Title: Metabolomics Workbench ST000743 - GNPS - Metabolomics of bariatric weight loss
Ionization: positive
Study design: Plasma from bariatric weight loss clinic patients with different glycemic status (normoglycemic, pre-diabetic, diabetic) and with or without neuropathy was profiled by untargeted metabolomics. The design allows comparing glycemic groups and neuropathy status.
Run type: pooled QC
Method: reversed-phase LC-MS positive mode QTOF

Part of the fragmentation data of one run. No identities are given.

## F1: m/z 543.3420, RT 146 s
543.3441 999
506.3563 110
104.1088 47
513.8072 37
459.2203 28
508.4425 25
341.3056 24
506.3009 24
162.9450 16
526.4495 16
329.2012 16
490.4275 15
319.2346 15
472.4276 15
240.0946 14
447.2228 13
373.1899 12
321.2388 12
484.2509 11
222.0196 11
490.4447 10
358.0306 9

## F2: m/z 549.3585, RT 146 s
549.3600 999
532.2764 239
490.2878 224
489.2825 107
119.0849 46
531.4328 25
120.0906 24
133.0608 20
398.2060 17
263.1308 16
264.1341 13
531.4625 12
397.2020 12
105.1098 11
104.1084 11
412.1802 9
307.1170 9
411.1789 8
382.1803 7
489.3621 6
146.9798 6
236.1531 6

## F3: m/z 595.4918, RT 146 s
577.4784 999
559.4681 506
560.4719 359
435.3462 170
391.3578 130
578.4839 128
405.3758 92
279.2286 82
542.4605 52
541.4601 44
277.2175 42
317.1159 40
421.3625 40
524.4659 36
316.1948 35
417.3366 34
523.4453 31
535.3499 29
463.3758 27
419.3553 26
185.1183 25
525.3809 24

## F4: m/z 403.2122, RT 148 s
321.2113 999
403.2128 942
343.2020 138
362.2336 109
339.2206 28

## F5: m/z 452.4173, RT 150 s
239.1494 999
435.3681 475
133.0860 210
89.0610 135
177.1126 63
195.1234 33
151.0970 25

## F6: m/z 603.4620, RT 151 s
603.4639 999
321.2097 772
339.2163 19

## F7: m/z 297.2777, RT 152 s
149.0221 999
150.0272 896
280.1608 329
206.0913 226
279.2341 136
297.2770 128
205.0866 106
247.2406 79
265.2560 72
256.2677 62
121.0289 43
149.1359 42
163.1474 34
122.0327 31
95.0836 29
145.1009 25
187.1488 23
121.1041 23
67.0546 23
93.0703 21

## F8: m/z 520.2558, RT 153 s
503.2329 999
377.0920 812
503.4105 484
433.1539 397
321.0310 258
485.3970 138
447.1763 117
479.2081 105
503.3084 99
467.3959 96
184.0728 85
147.0200 70
239.1599 68
449.3719 60
479.1894 44
223.1681 35
375.3193 33
459.2256 30
314.2885 30
240.1581 25
492.3781 25
484.3994 25

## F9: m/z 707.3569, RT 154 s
707.3564 999
71.0621 174
656.7764 62
581.2561 36
429.2433 23
654.3552 20
647.2728 20
184.0741 16
647.1525 15
647.3248 15
69.0477 8
672.4935 5
663.4033 5
649.4308 5
647.3400 5

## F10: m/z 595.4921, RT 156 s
577.4814 999
595.4854 896
560.4720 717
559.4674 484
578.4779 281
279.2332 216
435.3450 172
542.4703 155
405.3785 133
317.1156 89
315.2508 85
524.4611 82
317.2631 72
391.3589 58
316.1970 52
297.2473 51
524.4437 50
401.3528 49
463.3626 47
421.3503 45
506.4368 44
481.3981 43

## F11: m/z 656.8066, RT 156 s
639.3096 999
637.3043 883
583.2421 367
656.8076 304
581.2410 254
654.3325 144
640.3122 132
582.2413 89
527.1874 79
525.1739 63
584.2540 43
648.2972 40
526.1704 31
638.3172 31
337.0179 28
393.0842 25

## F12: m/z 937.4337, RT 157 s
937.4373 999
659.2874 971
301.1403 376

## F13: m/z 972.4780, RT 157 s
637.3046 999
654.3301 361
972.4811 356
581.2416 130
638.3065 73
655.3329 20

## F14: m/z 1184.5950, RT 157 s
531.2739 999
1184.6016 549
548.3004 133
637.3040 64
397.1993 51
654.3352 26
411.1775 25
119.0847 21

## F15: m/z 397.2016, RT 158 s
397.2007 999
119.0851 466
263.1306 294
171.1109 50
69.0332 36
296.2023 33
129.0505 33
315.2246 30
135.0804 28
119.0322 26
172.0881 25
133.0659 25
145.1002 23
133.0765 22
362.3289 18
217.1308 14
91.0514 14
199.1129 14
151.0706 12
379.3134 9

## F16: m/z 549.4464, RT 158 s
532.2776 999
119.0852 178
549.4487 94
398.2045 76
120.0882 63
412.1839 43
263.1258 41
133.0634 38
264.1286 36
531.4379 36
307.1188 20

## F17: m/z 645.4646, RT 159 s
645.4664 999
636.9482 135
637.2980 61
133.0874 32
177.1149 26
628.4583 19
581.2283 19
221.1362 18
89.0589 16
613.4196 13
357.3434 13
309.1955 9
524.8310 9
363.7838 8
643.3962 8
265.1627 8
604.3889 7
585.3784 6
397.2339 6
637.3389 6
460.2661 6
525.1780 6

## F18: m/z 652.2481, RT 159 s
635.2866 999
184.0739 76
637.3042 53
579.2446 38
644.3251 37
592.4504 37
635.3775 26
592.4827 23

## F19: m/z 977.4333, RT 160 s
977.4339 999
659.2859 780
660.2912 50
638.3032 16

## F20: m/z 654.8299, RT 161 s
637.3049 999
581.2426 451
638.3083 414
525.1794 131
582.2443 125
393.0883 42
337.0240 39
469.1158 26
526.1840 24

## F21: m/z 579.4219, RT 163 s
301.1414 999
579.4282 556
561.4854 140
570.9131 128
133.0866 28

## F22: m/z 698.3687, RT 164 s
638.3051 999
698.3702 316
582.2459 186
637.3071 97
638.1595 83
657.2718 54
581.2468 49
526.1817 33

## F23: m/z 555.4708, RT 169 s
555.4708 999
59.0630 145
538.4449 72
371.0959 63
421.1840 36
356.0667 15
495.3292 14
356.0880 12
519.3407 11
372.1020 11
372.1155 9
327.2083 9

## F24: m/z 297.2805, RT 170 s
149.0229 999
150.0272 947
280.1628 421
206.0888 315
297.2775 122
205.0882 97
279.2300 63
122.0310 57
121.0283 43
109.0994 26
59.0638 21
67.0562 20

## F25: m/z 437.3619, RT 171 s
437.3568 999
377.1254 285
261.0399 79
419.3505 75
217.0555 46
419.3927 35
401.3528 27
420.2690 23
401.3325 18
377.2032 18
420.2386 14
235.0598 14
405.3157 14
402.3524 14
378.1317 13
377.1662 13
111.0958 10
379.2042 9
59.0644 9
321.0674 8
111.1139 7
217.0416 7

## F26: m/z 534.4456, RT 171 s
517.4256 999
237.1810 572
279.2425 308
517.2675 257
517.4489 200
517.3275 150
516.4765 128
119.0822 105
517.2427 103
279.2294 101
457.2486 96
447.3492 95
439.2632 95
137.1291 92
377.0889 88
375.3188 87
120.0858 80
293.2463 77
498.4543 76
481.4008 74
133.0651 65
333.2893 62

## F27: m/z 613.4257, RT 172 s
613.4288 999
578.4855 432
596.4959 387
560.4745 183
406.3783 120
280.2341 85
279.2321 76
297.2438 58
316.2578 52
335.1239 47
392.3543 42
405.3792 42
315.2516 31
298.2412 31
553.2748 30
391.3552 29
553.2443 28
219.1753 27
263.2375 26
277.2097 26
436.3396 25
595.4048 24

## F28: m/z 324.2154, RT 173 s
324.2195 999
149.0224 665
205.0875 346
279.1620 332
101.0590 113
242.2508 107
121.0359 57
216.9516 51
307.2362 45

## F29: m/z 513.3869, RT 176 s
513.3880 999
504.8756 454
496.3596 77
133.0874 71
496.2272 67
89.0609 59
177.1131 55
240.2236 51
240.2377 50
384.2379 47
496.3929 43
221.1436 33
265.1665 29
505.3719 27
392.7463 24
59.0592 21
117.0976 19
224.1721 18
357.3389 17
250.9886 14
478.3905 13
71.0849 13

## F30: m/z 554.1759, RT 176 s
371.1007 999
355.0695 652
554.1770 229
223.0629 210
281.0514 184
266.9995 132
537.1491 107
207.0312 94
297.0822 58
445.1180 32
420.1895 25
537.4355 25
519.1271 20

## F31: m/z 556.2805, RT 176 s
539.2513 999
373.0965 331
556.2806 249
357.0688 240
371.1010 144
159.0802 140
372.1043 98
483.1884 87
355.0702 83
223.0636 74
539.1376 60
268.9989 54
266.9934 48
225.0581 46
175.0153 39
356.0675 38
431.0789 36
283.0439 35
281.0503 34
539.4031 30
231.0803 30
371.2291 26

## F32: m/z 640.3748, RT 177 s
605.5116 999
587.4991 603
102.1283 538
623.5110 338
539.2613 294
623.5336 169
431.3784 163
623.4611 131
541.4668 122
359.2211 116
623.4866 109
605.4141 97
587.4379 95
551.4788 92
309.2065 92
419.3997 80
362.2300 75
101.1060 66
580.2821 63
223.1642 59
211.1436 57
463.3622 56

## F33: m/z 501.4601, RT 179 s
501.4597 999
369.3524 765
59.0628 285
484.3709 115
484.3466 109
466.4149 38
441.3632 37
301.1352 30
375.9640 25
163.1508 22
247.2403 21
229.1648 20

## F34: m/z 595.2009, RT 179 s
560.4749 999
578.4841 817
595.2000 799
577.4855 345
542.4632 241
317.1156 223
559.4649 220
59.0629 140
392.3612 138
524.4513 133
391.3586 92
279.2310 83
405.3661 59
447.3464 56
463.3808 54
319.2034 51
317.2102 48
462.3692 48
406.3784 38
535.3650 38
577.5285 38
389.3583 37

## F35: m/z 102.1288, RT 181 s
60.0471 999
102.1278 444
60.0838 118

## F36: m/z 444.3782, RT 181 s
444.3789 999
59.0622 283
381.3681 83
409.3717 63
408.3958 60
363.3622 47
409.3852 45
427.3793 34
395.3331 31
185.1188 27
297.2406 27
171.1297 24
266.2480 23
133.0943 21
391.3522 20
427.3307 19
279.2303 14
279.2492 14
427.4187 13
426.3922 13
225.1370 12
377.3363 12

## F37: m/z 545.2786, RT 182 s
435.1681 999
545.2806 502
229.0015 247
183.0417 117
379.1067 79
165.0295 30
273.1863 22
295.2264 21
144.9437 20

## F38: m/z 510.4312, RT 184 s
510.4281 999
493.4059 433
184.0735 191
457.3777 70
133.0898 49
492.3246 45
283.1739 37
104.1057 34
475.4044 33
492.3466 32
475.3795 31
177.1139 27
89.0615 21
475.3411 21
452.2320 17
358.2621 15
343.3211 15
299.2819 14
475.4278 13
452.2935 13
450.2697 13
219.1226 12

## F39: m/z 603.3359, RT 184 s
603.3391 999
323.2756 583
543.3666 115
585.4797 107
567.4185 68
59.0633 50
439.2077 50
585.4967 34
562.3815 34
435.1714 31

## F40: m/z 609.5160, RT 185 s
609.5174 999
433.3686 649
167.0714 168
592.4684 126
59.0644 95
574.4973 59
573.3689 39
415.3627 36
549.3621 35
313.1552 32
574.4681 31
573.4943 26
151.0746 26
549.2546 25
591.4583 25
280.2187 24
297.2497 21
277.2162 19
295.2260 18
293.2033 15
489.3179 13

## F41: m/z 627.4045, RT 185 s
219.1741 999
610.3981 602
434.3752 491
301.1447 171
433.3802 163
59.0632 130
574.4925 124
610.4448 91
610.5026 80
349.2766 62
167.0694 57
567.2454 51
166.0973 47
567.3768 46
567.3369 42
431.4038 42
349.2274 41
165.0955 39
609.4959 37
592.4701 37
592.5174 37
567.2084 36

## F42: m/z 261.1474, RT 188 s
98.9761 999
140.0017 344
99.9784 162
159.0351 157
141.0116 153
160.0293 123
160.0408 123
201.1171 92
159.0024 82
226.1878 49
200.0168 46

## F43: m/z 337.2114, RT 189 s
59.0623 999
337.2132 539
279.1071 63
201.0463 48
279.0868 36
290.2461 21

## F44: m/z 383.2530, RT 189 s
323.2258 999
383.2548 810
301.1413 104
341.2389 42

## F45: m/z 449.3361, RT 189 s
367.2829 999
59.0628 633
389.2605 435
315.2260 139
243.0182 101
104.9928 71
307.2477 63
417.1469 60
147.0213 47
431.3610 42
413.3411 42
431.3422 41
393.0842 41
117.0117 38
407.2524 34
59.0895 24
431.3853 21
414.3273 21
408.1992 21

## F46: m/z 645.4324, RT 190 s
301.1404 999
367.2842 252
585.4072 91
301.0672 29
585.3677 25
643.4471 21

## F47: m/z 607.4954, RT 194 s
607.4969 999
301.1411 741
323.2255 620
329.2439 468
431.3950 98
165.0912 54
572.4872 16
341.2500 16
459.2345 15

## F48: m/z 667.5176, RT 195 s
667.5176 999
607.4974 206
323.2252 176
309.2103 137
383.2484 37
301.1386 12
607.4192 6
341.2281 6
665.3852 6
563.2539 6
607.3812 5

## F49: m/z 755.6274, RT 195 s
755.6247 999
695.4975 839
695.5241 469
411.2515 358
411.2312 239
695.4169 194
697.5290 162
719.3718 158
695.3621 155
711.4918 147
477.3888 134
329.2466 107
219.1699 91
667.5196 76
413.2652 75
411.2755 75
720.5155 59
711.5204 59
695.2589 58
184.0727 50
475.1664 48
471.2448 48

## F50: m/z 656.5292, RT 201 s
639.3337 999
656.5348 599
639.5056 76
583.2893 70
638.3317 21

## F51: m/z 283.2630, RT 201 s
114.9597 999
227.0865 565
265.2060 535
199.1683 497
151.0251 432
171.0154 245
171.0293 184
223.0792 140
210.1270 136
182.0768 127
200.0946 66
152.0284 58
102.9691 48

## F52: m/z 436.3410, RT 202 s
436.3456 999
149.0234 358
391.2914 269
418.3791 156
377.1237 156
401.3444 110
419.3243 93
261.0506 91
419.3657 49
167.0323 36
279.1724 33
113.1304 32
419.3512 27
71.0839 26
279.1581 25
401.3018 17
167.0455 17
419.3845 9
377.1556 8

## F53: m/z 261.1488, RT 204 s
98.9743 999
140.0044 369
99.9790 323
141.0091 301
159.0342 221
201.0031 221
160.0079 197
201.0596 166
141.0445 139
198.1161 110
160.0329 98
88.1107 73
219.0930 58

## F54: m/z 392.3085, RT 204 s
149.0233 999
150.0265 508
167.0342 139
280.1621 79
168.0375 69
279.1598 48
71.0868 33
113.1332 30
57.0730 26
262.1523 22

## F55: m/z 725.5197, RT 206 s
725.5160 999
335.1248 318
88.1125 275
413.2518 190
335.1391 163
413.2768 129
665.4017 88
335.1091 54
707.3812 45
89.1149 44
665.3580 44
663.4298 44
582.2733 41
716.9992 23

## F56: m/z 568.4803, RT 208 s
568.4750 999
551.4614 498
533.4565 460
515.4431 139
497.4332 132
415.3611 37
133.0849 35
279.2298 34
327.2013 30
550.4510 27
487.4320 26
551.3512 21
515.4703 21
177.1131 20
279.2422 20
550.3704 18
487.4528 18
433.3789 17
89.0592 17
357.3423 16
505.4641 14
507.4271 12

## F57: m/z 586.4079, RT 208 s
569.3785 999
119.0855 132
551.4975 119
569.4600 70
279.2358 65
435.3145 64
491.3777 57
413.2610 55
273.2622 53
523.4531 52
281.1420 49
297.2329 46
568.5065 39
88.1104 35
135.0830 34
515.4882 29
439.3780 27
569.5081 23
551.4549 23
524.2786 22
251.2344 21

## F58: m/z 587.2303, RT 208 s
587.2219 999
570.3929 183
529.2450 149
570.3645 46
524.4819 34
569.5067 29
119.0856 22
309.1269 22
467.2279 21
59.0635 21
549.3861 19
125.1042 14
527.2803 13
520.4415 12
506.4943 12
495.3655 12
413.2495 11
347.0235 10
328.1866 10
525.3714 9
282.1385 9
414.2586 8

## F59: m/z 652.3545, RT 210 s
652.3589 999
88.1126 86
592.4379 42
635.4012 31
592.3866 22
592.3484 21
635.3585 18
184.0686 18
177.1142 15
413.2758 15
599.5116 14
593.4767 14
510.3489 13
424.3673 12
59.0637 12
617.4896 11
594.3968 11
589.3801 11
311.3050 10
635.3002 10
611.3877 10
261.1023 9

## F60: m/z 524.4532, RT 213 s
524.4505 999
507.4307 524
471.4170 296
489.4318 276
184.0729 175
506.3605 71
480.3976 47
421.3173 38
133.0859 36
506.4242 35
283.1741 29
104.1069 28
177.1144 28
453.4183 27
419.3663 26
453.4000 25
489.3387 23
89.0587 23
345.2839 19
405.3718 18
488.4163 17
265.1516 17
